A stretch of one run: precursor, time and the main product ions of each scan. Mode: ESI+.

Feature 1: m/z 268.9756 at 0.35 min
| m/z | rel. int. |
|---|---|
| 266.981 | 3 |
| 253.963 | 4 |
| 252.963 | 28 |
| 250.961 | 4 |
| 248.968 | 32 |
| 236.959 | 10 |
| 235.951 | 8 |
| 234.952 | 100 |
| 230.958 | 5 |
| 218.957 | 25 |
| 216.940 | 19 |
| 215.024 | 5 |
| 200.948 | 4 |
| 198.932 | 13 |
| 197.014 | 3 |

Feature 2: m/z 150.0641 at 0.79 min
| m/z | rel. int. |
|---|---|
| 139.037 | 5 |
| 134.941 | 7 |
| 122.023 | 8 |
| 105.036 | 100 |
| 95.050 | 27 |
| 77.041 | 23 |

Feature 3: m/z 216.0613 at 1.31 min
| m/z | rel. int. |
|---|---|
| 198.993 | 6 |
| 198.932 | 12 |
| 197.014 | 100 |
| 194.947 | 11 |
| 191.939 | 6 |
| 180.921 | 7 |
| 179.003 | 38 |
| 176.940 | 8 |
| 174.988 | 8 |
| 160.992 | 23 |
| 158.929 | 13 |
| 130.935 | 8 |
| 117.002 | 11 |
| 105.036 | 86 |
| 95.050 | 12 |
| 84.961 | 13 |
| 77.043 | 14 |
| 56.969 | 8 |

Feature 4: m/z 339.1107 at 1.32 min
| m/z | rel. int. |
|---|---|
| 339.111 | 3 |
| 337.105 | 100 |
| 314.922 | 4 |
| 313.929 | 4 |
| 310.919 | 4 |
| 308.905 | 8 |
| 299.903 | 4 |
| 296.916 | 7 |
| 295.916 | 4 |
| 294.922 | 4 |
| 290.898 | 7 |
| 269.925 | 3 |
| 260.917 | 4 |
| 258.961 | 5 |
| 252.918 | 3 |
| 163.077 | 7 |
| 105.035 | 10 |

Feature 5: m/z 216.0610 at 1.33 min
| m/z | rel. int. |
|---|---|
| 209.951 | 9 |
| 200.949 | 28 |
| 198.997 | 11 |
| 198.013 | 8 |
| 197.013 | 100 |
| 194.946 | 16 |
| 191.943 | 7 |
| 179.002 | 57 |
| 176.938 | 9 |
| 170.966 | 8 |
| 160.992 | 19 |
| 158.930 | 10 |
| 131.005 | 8 |
| 130.934 | 10 |
| 105.035 | 82 |
| 95.051 | 11 |
| 84.960 | 8 |
| 77.041 | 14 |

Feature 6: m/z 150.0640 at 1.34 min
| m/z | rel. int. |
|---|---|
| 106.037 | 5 |
| 105.035 | 100 |
| 105.006 | 8 |
| 99.005 | 6 |
| 95.049 | 22 |
| 77.041 | 23 |

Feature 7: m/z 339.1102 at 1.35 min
| m/z | rel. int. |
|---|---|
| 339.109 | 3 |
| 337.104 | 100 |
| 308.900 | 10 |
| 299.902 | 4 |
| 296.921 | 5 |
| 294.919 | 4 |
| 277.910 | 4 |
| 269.921 | 3 |
| 260.912 | 3 |
| 258.966 | 7 |
| 242.917 | 4 |
| 163.075 | 7 |
| 105.035 | 10 |

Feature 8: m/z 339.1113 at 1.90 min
| m/z | rel. int. |
|---|---|
| 337.196 | 3 |
| 337.105 | 100 |
| 331.218 | 3 |
| 313.933 | 4 |
| 308.910 | 12 |
| 299.908 | 6 |
| 295.920 | 5 |
| 290.898 | 7 |
| 276.974 | 3 |
| 163.075 | 7 |
| 105.035 | 15 |

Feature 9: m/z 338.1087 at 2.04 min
| m/z | rel. int. |
|---|---|
| 338.109 | 96 |
| 317.938 | 13 |
| 313.934 | 17 |
| 312.929 | 85 |
| 312.883 | 10 |
| 308.907 | 33 |
| 296.919 | 16 |
| 295.918 | 18 |
| 294.919 | 100 |
| 292.898 | 10 |
| 290.898 | 22 |
| 276.910 | 26 |
| 269.919 | 11 |

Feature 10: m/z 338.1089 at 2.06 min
| m/z | rel. int. |
|---|---|
| 338.109 | 100 |
| 326.924 | 9 |
| 317.933 | 12 |
| 313.931 | 9 |
| 312.932 | 51 |
| 308.906 | 25 |
| 300.905 | 9 |
| 299.910 | 20 |
| 296.917 | 17 |
| 295.921 | 15 |
| 294.920 | 77 |
| 290.897 | 15 |
| 276.910 | 41 |
| 269.919 | 10 |
| 105.035 | 16 |

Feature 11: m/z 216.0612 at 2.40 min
| m/z | rel. int. |
|---|---|
| 200.949 | 12 |
| 198.998 | 9 |
| 198.929 | 9 |
| 197.012 | 100 |
| 194.947 | 14 |
| 193.946 | 14 |
| 180.003 | 7 |
| 179.003 | 67 |
| 160.992 | 22 |
| 158.931 | 9 |
| 144.983 | 11 |
| 117.001 | 9 |
| 105.036 | 100 |
| 95.050 | 21 |
| 84.963 | 17 |
| 77.042 | 19 |

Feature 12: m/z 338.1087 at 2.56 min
| m/z | rel. int. |
|---|---|
| 338.108 | 100 |
| 336.185 | 9 |
| 331.225 | 9 |
| 317.937 | 10 |
| 313.931 | 14 |
| 312.929 | 70 |
| 310.895 | 9 |
| 308.907 | 18 |
| 304.896 | 10 |
| 299.902 | 11 |
| 297.903 | 12 |
| 296.916 | 18 |
| 295.920 | 16 |
| 294.920 | 72 |
| 290.896 | 13 |
| 286.932 | 11 |
| 276.905 | 21 |
| 272.892 | 12 |
| 258.901 | 11 |
| 242.925 | 10 |
| 197.011 | 11 |
| 105.036 | 13 |

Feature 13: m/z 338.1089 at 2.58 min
| m/z | rel. int. |
|---|---|
| 338.110 | 84 |
| 314.937 | 18 |
| 312.929 | 78 |
| 308.909 | 28 |
| 299.908 | 12 |
| 296.918 | 9 |
| 295.920 | 12 |
| 294.920 | 100 |
| 294.876 | 11 |
| 290.900 | 25 |
| 276.908 | 27 |
| 272.891 | 10 |
| 269.923 | 16 |
| 267.914 | 17 |
| 258.961 | 14 |
| 197.010 | 9 |

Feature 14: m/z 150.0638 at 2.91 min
| m/z | rel. int. |
|---|---|
| 142.985 | 5 |
| 139.029 | 7 |
| 106.047 | 6 |
| 105.037 | 100 |
| 95.050 | 19 |
| 78.999 | 6 |
| 77.040 | 8 |

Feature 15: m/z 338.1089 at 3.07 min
| m/z | rel. int. |
|---|---|
| 338.110 | 91 |
| 317.932 | 8 |
| 314.924 | 16 |
| 312.932 | 70 |
| 308.908 | 19 |
| 296.916 | 8 |
| 295.916 | 11 |
| 294.917 | 100 |
| 292.891 | 9 |
| 290.898 | 11 |
| 278.908 | 9 |
| 276.905 | 31 |
| 270.921 | 10 |
| 269.920 | 21 |
| 258.963 | 13 |
| 254.871 | 10 |
| 233.964 | 9 |
| 215.022 | 10 |
| 198.017 | 8 |

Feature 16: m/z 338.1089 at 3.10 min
| m/z | rel. int. |
|---|---|
| 338.108 | 100 |
| 312.929 | 77 |
| 310.910 | 14 |
| 308.906 | 15 |
| 296.913 | 10 |
| 295.918 | 11 |
| 294.918 | 81 |
| 290.900 | 13 |
| 276.911 | 17 |
| 260.911 | 16 |
| 258.961 | 14 |
| 258.898 | 18 |
| 230.931 | 14 |
| 215.024 | 15 |
| 105.041 | 11 |

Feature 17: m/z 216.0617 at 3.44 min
| m/z | rel. int. |
|---|---|
| 202.955 | 10 |
| 201.945 | 12 |
| 198.996 | 9 |
| 198.934 | 18 |
| 198.017 | 13 |
| 197.013 | 100 |
| 194.949 | 19 |
| 191.944 | 10 |
| 179.001 | 75 |
| 174.986 | 10 |
| 160.993 | 24 |
| 158.927 | 21 |
| 106.041 | 13 |
| 105.036 | 94 |
| 95.050 | 13 |
| 84.961 | 23 |
| 77.039 | 11 |
| 56.968 | 12 |

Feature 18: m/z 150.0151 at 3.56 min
| m/z | rel. int. |
|---|---|
| 142.982 | 5 |
| 105.035 | 100 |
| 97.010 | 7 |
| 95.050 | 19 |
| 77.040 | 17 |

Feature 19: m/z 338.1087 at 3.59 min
| m/z | rel. int. |
|---|---|
| 338.110 | 97 |
| 314.925 | 13 |
| 313.930 | 15 |
| 312.930 | 66 |
| 308.907 | 27 |
| 296.918 | 30 |
| 295.922 | 30 |
| 294.917 | 100 |
| 290.896 | 34 |
| 276.910 | 34 |
| 269.923 | 14 |
| 258.965 | 12 |
| 258.901 | 16 |
| 197.016 | 15 |
| 179.004 | 13 |

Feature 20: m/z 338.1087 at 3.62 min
| m/z | rel. int. |
|---|---|
| 338.110 | 100 |
| 320.898 | 12 |
| 314.926 | 28 |
| 312.931 | 81 |
| 308.904 | 13 |
| 295.900 | 11 |
| 294.919 | 100 |
| 292.900 | 14 |
| 290.899 | 28 |
| 276.909 | 38 |
| 258.900 | 15 |
| 215.023 | 12 |
| 105.036 | 12 |

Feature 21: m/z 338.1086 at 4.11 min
| m/z | rel. int. |
|---|---|
| 338.109 | 100 |
| 317.938 | 15 |
| 314.924 | 12 |
| 313.932 | 10 |
| 312.930 | 43 |
| 308.912 | 23 |
| 295.920 | 12 |
| 294.919 | 79 |
| 290.897 | 11 |
| 276.912 | 17 |

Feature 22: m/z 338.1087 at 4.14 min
| m/z | rel. int. |
|---|---|
| 338.108 | 100 |
| 314.931 | 18 |
| 312.930 | 51 |
| 308.908 | 39 |
| 299.910 | 12 |
| 296.925 | 14 |
| 295.915 | 17 |
| 294.917 | 88 |
| 290.902 | 27 |
| 276.908 | 44 |

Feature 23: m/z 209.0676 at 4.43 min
| m/z | rel. int. |
|---|---|
| 186.968 | 6 |
| 184.972 | 25 |
| 179.005 | 6 |
| 174.985 | 100 |
| 170.966 | 5 |
| 166.958 | 6 |
| 160.993 | 5 |
| 158.992 | 10 |
| 156.975 | 35 |
| 149.060 | 10 |
| 142.986 | 6 |
| 138.965 | 14 |
| 122.970 | 9 |
| 120.953 | 7 |
| 105.034 | 30 |
| 95.050 | 11 |
| 84.960 | 27 |

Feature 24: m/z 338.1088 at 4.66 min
| m/z | rel. int. |
|---|---|
| 338.110 | 100 |
| 312.926 | 32 |
| 294.919 | 40 |
| 290.899 | 11 |
| 276.914 | 14 |
| 272.892 | 8 |
| 215.022 | 11 |

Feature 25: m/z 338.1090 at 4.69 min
| m/z | rel. int. |
|---|---|
| 338.109 | 100 |
| 312.928 | 50 |
| 308.910 | 30 |
| 294.920 | 89 |
| 290.904 | 27 |
| 276.907 | 41 |

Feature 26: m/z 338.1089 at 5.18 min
| m/z | rel. int. |
|---|---|
| 338.107 | 100 |
| 312.929 | 30 |
| 308.909 | 16 |
| 294.920 | 48 |
| 276.910 | 13 |
| 258.966 | 14 |

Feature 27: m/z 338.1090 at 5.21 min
| m/z | rel. int. |
|---|---|
| 338.110 | 100 |
| 312.932 | 21 |
| 308.903 | 11 |
| 294.918 | 35 |
| 290.902 | 11 |
| 276.905 | 16 |
| 197.014 | 12 |

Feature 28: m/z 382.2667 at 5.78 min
| m/z | rel. int. |
|---|---|
| 382.265 | 63 |
| 173.081 | 22 |
| 172.065 | 13 |
| 171.063 | 100 |

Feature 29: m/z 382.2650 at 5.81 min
| m/z | rel. int. |
|---|---|
| 382.266 | 93 |
| 173.078 | 21 |
| 171.064 | 100 |

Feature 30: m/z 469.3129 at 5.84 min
| m/z | rel. int. |
|---|---|
| 469.313 | 100 |
| 261.123 | 4 |
| 260.121 | 5 |
| 259.116 | 46 |
| 173.082 | 8 |
| 171.061 | 5 |

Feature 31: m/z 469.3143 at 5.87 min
| m/z | rel. int. |
|---|---|
| 469.315 | 100 |
| 446.853 | 3 |
| 300.908 | 3 |
| 261.130 | 5 |
| 260.118 | 5 |
| 259.116 | 33 |
| 217.108 | 3 |
| 215.086 | 6 |
| 171.064 | 4 |

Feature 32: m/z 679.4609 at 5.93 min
| m/z | rel. int. |
|---|---|
| 679.462 | 100 |
| 366.140 | 11 |
| 365.136 | 36 |
| 338.107 | 3 |
| 337.105 | 15 |

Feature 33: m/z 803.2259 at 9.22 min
| m/z | rel. int. |
|---|---|
| 803.223 | 100 |
| 555.380 | 3 |
| 496.340 | 4 |
| 438.292 | 3 |
| 226.952 | 5 |
| 186.128 | 3 |

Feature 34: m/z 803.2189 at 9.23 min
| m/z | rel. int. |
|---|---|
| 803.555 | 93 |
| 803.347 | 3 |
| 803.223 | 100 |
| 802.891 | 91 |

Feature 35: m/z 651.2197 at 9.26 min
| m/z | rel. int. |
|---|---|
| 338.109 | 24 |
| 337.105 | 100 |
| 282.281 | 4 |
| 265.270 | 8 |
| 264.269 | 23 |
| 252.269 | 4 |
| 226.951 | 3 |

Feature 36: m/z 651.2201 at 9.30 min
| m/z | rel. int. |
|---|---|
| 338.110 | 23 |
| 337.105 | 100 |
| 337.047 | 3 |
| 330.887 | 3 |
| 282.277 | 4 |
| 265.273 | 6 |
| 264.268 | 21 |
| 226.954 | 3 |

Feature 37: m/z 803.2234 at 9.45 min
| m/z | rel. int. |
|---|---|
| 803.225 | 100 |
| 801.467 | 2 |
| 795.540 | 1 |
| 680.470 | 1 |
| 679.465 | 1 |
| 612.921 | 1 |
| 612.413 | 1 |
| 554.876 | 1 |
| 525.850 | 2 |
| 496.330 | 2 |
| 467.814 | 2 |
| 467.305 | 2 |
| 447.297 | 2 |
| 437.279 | 1 |
| 409.267 | 1 |
| 226.949 | 2 |
| 186.126 | 1 |
| 158.964 | 1 |

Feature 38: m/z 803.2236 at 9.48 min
| m/z | rel. int. |
|---|---|
| 803.224 | 100 |
| 679.469 | 2 |
| 621.422 | 1 |
| 583.912 | 1 |
| 583.397 | 1 |
| 554.877 | 1 |
| 554.376 | 3 |
| 551.767 | 1 |
| 526.357 | 1 |
| 525.322 | 1 |
| 505.330 | 1 |
| 496.841 | 2 |
| 496.338 | 2 |
| 467.809 | 1 |
| 467.318 | 2 |
| 438.289 | 2 |
| 409.269 | 1 |
| 380.743 | 1 |
| 313.204 | 1 |
| 247.832 | 2 |
| 226.951 | 2 |
| 117.090 | 1 |

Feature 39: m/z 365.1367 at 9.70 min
| m/z | rel. int. |
|---|---|
| 365.136 | 90 |
| 300.880 | 14 |
| 243.100 | 7 |
| 226.954 | 23 |
| 184.893 | 9 |
| 158.964 | 81 |
| 90.978 | 100 |

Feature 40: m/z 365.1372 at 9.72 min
| m/z | rel. int. |
|---|---|
| 365.138 | 92 |
| 363.212 | 5 |
| 300.883 | 9 |
| 243.097 | 7 |
| 226.952 | 31 |
| 184.892 | 7 |
| 161.019 | 7 |
| 158.966 | 76 |
| 91.981 | 6 |
| 90.978 | 100 |

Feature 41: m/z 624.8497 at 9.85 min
| m/z | rel. int. |
|---|---|
| 623.032 | 17 |
| 622.029 | 100 |
| 558.017 | 5 |
| 540.007 | 12 |
| 477.991 | 4 |

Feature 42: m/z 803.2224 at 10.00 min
| m/z | rel. int. |
|---|---|
| 803.223 | 100 |
| 800.144 | 1 |
| 796.538 | 1 |
| 612.928 | 1 |
| 612.417 | 1 |
| 583.891 | 1 |
| 583.390 | 1 |
| 554.373 | 1 |
| 525.851 | 1 |
| 525.348 | 1 |
| 496.837 | 1 |
| 496.332 | 1 |
| 467.314 | 2 |
| 447.295 | 1 |
| 438.788 | 1 |
| 438.290 | 2 |
| 409.266 | 1 |
| 362.930 | 1 |
| 226.955 | 5 |
| 216.925 | 1 |
| 175.134 | 1 |
| 158.967 | 1 |

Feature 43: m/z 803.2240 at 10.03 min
| m/z | rel. int. |
|---|---|
| 803.223 | 100 |
| 795.556 | 1 |
| 788.330 | 1 |
| 554.371 | 1 |
| 525.867 | 1 |
| 525.834 | 1 |
| 525.354 | 1 |
| 505.340 | 1 |
| 496.835 | 1 |
| 496.334 | 1 |
| 467.310 | 2 |
| 447.291 | 1 |
| 438.790 | 2 |
| 438.290 | 2 |
| 409.272 | 2 |
| 380.250 | 1 |
| 362.930 | 1 |
| 265.965 | 1 |
| 226.953 | 4 |
| 158.966 | 1 |
| 157.122 | 1 |
| 90.977 | 1 |

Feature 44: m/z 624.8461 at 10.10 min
| m/z | rel. int. |
|---|---|
| 623.033 | 17 |
| 622.030 | 100 |
| 558.019 | 4 |
| 540.006 | 11 |
| 226.952 | 4 |

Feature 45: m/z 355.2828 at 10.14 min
| m/z | rel. int. |
|---|---|
| 355.284 | 100 |
| 226.954 | 5 |
| 218.917 | 5 |
| 158.964 | 6 |
| 90.979 | 12 |
| 80.949 | 7 |

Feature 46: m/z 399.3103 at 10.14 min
| m/z | rel. int. |
|---|---|
| 399.309 | 100 |
| 129.989 | 12 |

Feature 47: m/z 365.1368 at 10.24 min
| m/z | rel. int. |
|---|---|
| 365.138 | 74 |
| 226.953 | 30 |
| 158.965 | 68 |
| 90.978 | 100 |

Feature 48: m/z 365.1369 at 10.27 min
| m/z | rel. int. |
|---|---|
| 365.136 | 72 |
| 243.101 | 4 |
| 226.952 | 35 |
| 184.892 | 6 |
| 158.965 | 59 |
| 90.978 | 100 |

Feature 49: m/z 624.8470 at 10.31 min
| m/z | rel. int. |
|---|---|
| 623.031 | 16 |
| 622.029 | 100 |
| 558.019 | 3 |
| 540.006 | 10 |
| 477.988 | 4 |
| 226.953 | 5 |

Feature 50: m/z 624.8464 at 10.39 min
| m/z | rel. int. |
|---|---|
| 623.033 | 16 |
| 622.029 | 100 |
| 540.004 | 11 |
| 477.990 | 4 |
| 226.952 | 6 |

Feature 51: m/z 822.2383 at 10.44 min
| m/z | rel. int. |
|---|---|
| 822.236 | 100 |
| 804.237 | 3 |
| 803.900 | 8 |
| 803.555 | 10 |
| 803.235 | 11 |
| 803.193 | 4 |
| 802.895 | 10 |
| 467.815 | 3 |
| 438.274 | 3 |
| 265.963 | 4 |
| 226.956 | 19 |
| 216.923 | 9 |
| 158.964 | 10 |
| 117.090 | 3 |

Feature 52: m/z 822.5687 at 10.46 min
| m/z | rel. int. |
|---|---|
| 822.573 | 100 |
| 819.552 | 2 |
| 808.544 | 3 |
| 804.231 | 2 |
| 803.894 | 3 |
| 803.556 | 7 |
| 803.225 | 14 |
| 802.889 | 11 |
| 802.816 | 2 |
| 554.872 | 2 |
| 496.329 | 2 |
| 467.310 | 2 |
| 420.888 | 1 |
| 352.897 | 2 |
| 265.961 | 1 |
| 247.828 | 2 |
| 243.947 | 2 |
| 226.953 | 14 |
| 218.916 | 2 |
| 216.924 | 3 |
| 158.965 | 4 |
| 90.977 | 2 |

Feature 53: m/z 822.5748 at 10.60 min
| m/z | rel. int. |
|---|---|
| 822.572 | 100 |
| 808.754 | 1 |
| 804.244 | 1 |
| 803.560 | 2 |
| 803.220 | 6 |
| 802.891 | 4 |
| 496.321 | 2 |
| 438.287 | 2 |
| 420.885 | 1 |
| 352.905 | 1 |
| 265.963 | 1 |
| 226.952 | 10 |
| 216.922 | 3 |
| 158.965 | 4 |
| 90.978 | 1 |

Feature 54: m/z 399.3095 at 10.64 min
| m/z | rel. int. |
|---|---|
| 399.309 | 100 |
| 397.293 | 4 |
| 379.314 | 8 |
| 129.988 | 16 |
| 90.978 | 4 |
| 85.998 | 3 |

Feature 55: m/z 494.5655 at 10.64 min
| m/z | rel. int. |
|---|---|
| 494.567 | 100 |
| 492.551 | 15 |
| 270.319 | 2 |
| 242.287 | 2 |
| 226.952 | 24 |
| 184.890 | 3 |
| 158.965 | 37 |
| 90.977 | 24 |

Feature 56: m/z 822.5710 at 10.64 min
| m/z | rel. int. |
|---|---|
| 822.569 | 100 |
| 804.232 | 1 |
| 803.554 | 2 |
| 803.224 | 4 |
| 802.888 | 3 |
| 612.913 | 1 |
| 583.375 | 1 |
| 496.829 | 1 |
| 467.318 | 1 |
| 438.802 | 1 |
| 438.289 | 1 |
| 409.273 | 1 |
| 362.928 | 2 |
| 265.962 | 1 |
| 243.945 | 1 |
| 226.953 | 7 |
| 216.926 | 2 |
| 158.964 | 2 |
| 90.976 | 1 |

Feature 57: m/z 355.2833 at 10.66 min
| m/z | rel. int. |
|---|---|
| 355.284 | 100 |
| 216.922 | 5 |
| 90.979 | 12 |
| 80.950 | 8 |

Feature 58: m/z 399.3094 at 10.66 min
| m/z | rel. int. |
|---|---|
| 399.307 | 100 |
| 129.989 | 15 |

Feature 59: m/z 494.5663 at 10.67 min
| m/z | rel. int. |
|---|---|
| 494.567 | 100 |
| 492.551 | 15 |
| 270.313 | 2 |
| 242.285 | 3 |
| 226.952 | 23 |
| 158.966 | 34 |
| 90.978 | 23 |

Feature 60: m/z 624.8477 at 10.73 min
| m/z | rel. int. |
|---|---|
| 623.179 | 3 |
| 623.032 | 19 |
| 622.929 | 6 |
| 622.677 | 7 |
| 622.424 | 5 |
| 622.030 | 100 |
| 558.017 | 4 |
| 540.005 | 11 |
| 477.991 | 4 |
| 226.953 | 7 |
| 216.924 | 3 |
| 158.966 | 4 |

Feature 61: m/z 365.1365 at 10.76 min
| m/z | rel. int. |
|---|---|
| 365.138 | 68 |
| 243.098 | 5 |
| 226.952 | 29 |
| 163.075 | 3 |
| 158.965 | 65 |
| 90.978 | 100 |

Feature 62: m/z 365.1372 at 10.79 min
| m/z | rel. int. |
|---|---|
| 365.137 | 67 |
| 243.101 | 3 |
| 226.953 | 25 |
| 158.965 | 66 |
| 90.978 | 100 |

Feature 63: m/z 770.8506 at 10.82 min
| m/z | rel. int. |
|---|---|
| 767.777 | 3 |
| 430.912 | 11 |
| 362.927 | 14 |
| 294.940 | 4 |
| 265.963 | 3 |
| 227.956 | 3 |
| 226.952 | 100 |
| 158.966 | 17 |
| 90.978 | 7 |

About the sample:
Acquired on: impact
Run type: blank
Method: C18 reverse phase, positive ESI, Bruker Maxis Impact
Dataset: SEED Grants - - Fecal
Accession: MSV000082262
